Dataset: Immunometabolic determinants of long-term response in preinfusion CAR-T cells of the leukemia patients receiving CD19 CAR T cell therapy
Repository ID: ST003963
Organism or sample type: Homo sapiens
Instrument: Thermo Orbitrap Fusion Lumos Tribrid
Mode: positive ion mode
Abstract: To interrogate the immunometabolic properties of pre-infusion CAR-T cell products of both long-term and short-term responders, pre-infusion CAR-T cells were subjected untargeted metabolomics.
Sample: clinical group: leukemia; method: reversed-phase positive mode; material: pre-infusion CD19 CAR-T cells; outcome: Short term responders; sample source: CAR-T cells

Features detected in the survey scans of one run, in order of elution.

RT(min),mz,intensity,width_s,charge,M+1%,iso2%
0.56,109.101,7.4e5,4,-,-,-
0.56,156.066,3.2e5,51,-,-,-
0.57,242.202,1.5e5,23,-,-,-
0.58,126.066,1.4e5,11,-,-,-
0.58,229.144,1.4e5,7,-,-,-
0.59,115.087,8.7e5,5,-,-,-
0.59,129.102,7.7e5,7,-,-,-
0.59,269.248,4.0e5,53,-,-,-
0.59,116.966,3.9e5,5,-,-,-
0.59,135.075,1.7e5,45,-,-,-
0.59,109.028,1.6e5,49,-,-,-
0.60,137.079,2.2e5,42,-,-,-
0.62,241.198,1.1e6,49,-,-,-
0.62,125.036,1.0e6,18,-,-,-
0.62,115.050,6.8e5,10,-,-,-
0.62,115.075,6.3e5,8,-,-,-
0.62,593.158,2.8e5,49,-,-,-
0.62,135.055,2.0e5,50,-,-,-
0.63,187.108,5.3e5,50,-,-,-
0.64,389.112,7.2e5,45,-,-,-
0.64,138.055,4.7e5,51,-,-,-
0.66,131.052,5.0e5,6,-,-,-
0.66,143.118,1.9e5,52,-,-,-
0.67,115.087,8.0e5,8,-,-,-
0.67,138.066,2.2e5,3,-,-,-
0.68,186.956,4.1e5,2,-,-,-
0.68,164.948,1.5e5,7,-,-,-
0.68,256.264,1.5e5,48,-,-,-
0.68,131.034,1.5e5,52,-,-,-
0.69,113.107,1.1e6,4,-,-,-
0.70,109.101,6.8e5,21,-,-,-
0.74,129.102,7.1e5,11,-,-,-
0.74,239.149,1.6e5,7,-,-,-
0.74,195.076,1.4e5,46,-,-,-
0.75,355.044,1.6e5,4,-,-,-
0.76,139.050,6.2e5,13,-,-,-
0.77,113.107,1.1e6,4,-,-,-
0.77,100.024,5.1e5,6,-,-,-
0.77,286.958,2.5e5,5,-,-,-
0.77,124.059,2.1e5,47,-,-,-
0.77,101.008,1.6e5,5,-,-,-
0.77,154.061,1.4e5,50,-,-,-
0.77,151.087,1.4e5,46,-,-,-
0.78,137.132,1.1e6,5,-,-,-
0.78,125.036,8.2e5,5,-,-,-
0.78,115.011,1.8e5,5,-,-,-
0.79,127.039,1.1e6,4,-,-,-
0.79,131.052,4.5e5,9,-,-,-
0.79,124.024,4.0e5,7,-,-,-
0.79,132.014,3.0e5,5,-,-,-
0.79,151.009,2.6e5,6,-,-,-
0.79,138.066,2.5e5,8,-,-,-
0.79,227.201,2.1e5,49,-,-,-
0.79,114.004,1.8e5,5,-,-,-
0.79,158.012,1.5e5,4,-,-,-
0.79,152.039,1.4e5,4,-,-,-
0.80,146.030,1.0e6,7,-,-,-
0.80,156.014,8.2e5,5,-,-,-
0.80,594.159,1.5e5,12,-,-,-
0.81,102.970,1.2e6,7,-,-,-
0.81,200.973,1.2e6,6,1,25,29
0.81,218.984,1.2e6,5,-,-,-
0.81,142.035,8.7e5,5,-,-,-
0.81,139.112,6.7e5,11,1,13,-
0.81,242.000,6.3e5,5,1,23,-
0.81,115.050,5.9e5,8,-,-,-
0.81,123.117,5.4e5,8,-,-,-
0.81,223.989,5.3e5,5,-,-,-
0.81,119.019,4.4e5,6,-,-,-
0.81,142.050,4.4e5,50,-,-,-
0.81,234.961,4.3e5,5,-,-,-
0.81,219.985,4.0e5,4,-,-,-
0.81,220.981,3.7e5,4,-,-,-
0.81,232.928,3.7e5,4,-,-,-
0.81,227.219,3.4e5,21,-,-,-
0.81,120.981,3.2e5,8,-,-,-
0.81,239.967,2.7e5,6,-,-,-
0.81,331.002,2.2e5,50,-,-,-
0.81,184.970,2.1e5,6,-,-,-
0.81,257.193,2.1e5,31,-,-,-
0.81,242.948,1.9e5,4,-,-,-
0.81,159.014,1.8e5,5,-,-,-
0.81,116.986,1.8e5,5,-,-,-
0.81,144.033,1.5e5,2,-,-,-
0.82,143.997,1.2e6,6,-,-,-
0.82,111.009,9.9e5,7,-,-,-
0.82,245.230,7.1e5,24,-,-,-
0.82,170.030,3.7e5,6,-,-,-
0.82,160.116,2.4e5,50,-,-,-
0.82,147.025,2.3e5,5,-,-,-
0.82,172.009,2.2e5,5,-,-,-
0.82,255.232,2.1e5,50,-,-,-
0.82,213.087,1.4e5,29,-,-,-
0.83,147.014,7.2e5,4,-,-,-
0.83,158.003,4.6e5,5,-,-,-
0.83,134.996,3.8e5,6,-,-,-
0.83,148.976,2.6e5,8,-,-,-
0.83,114.988,2.6e5,5,-,-,-
0.83,148.027,1.7e5,6,-,-,-
0.83,161.029,1.5e5,5,-,-,-
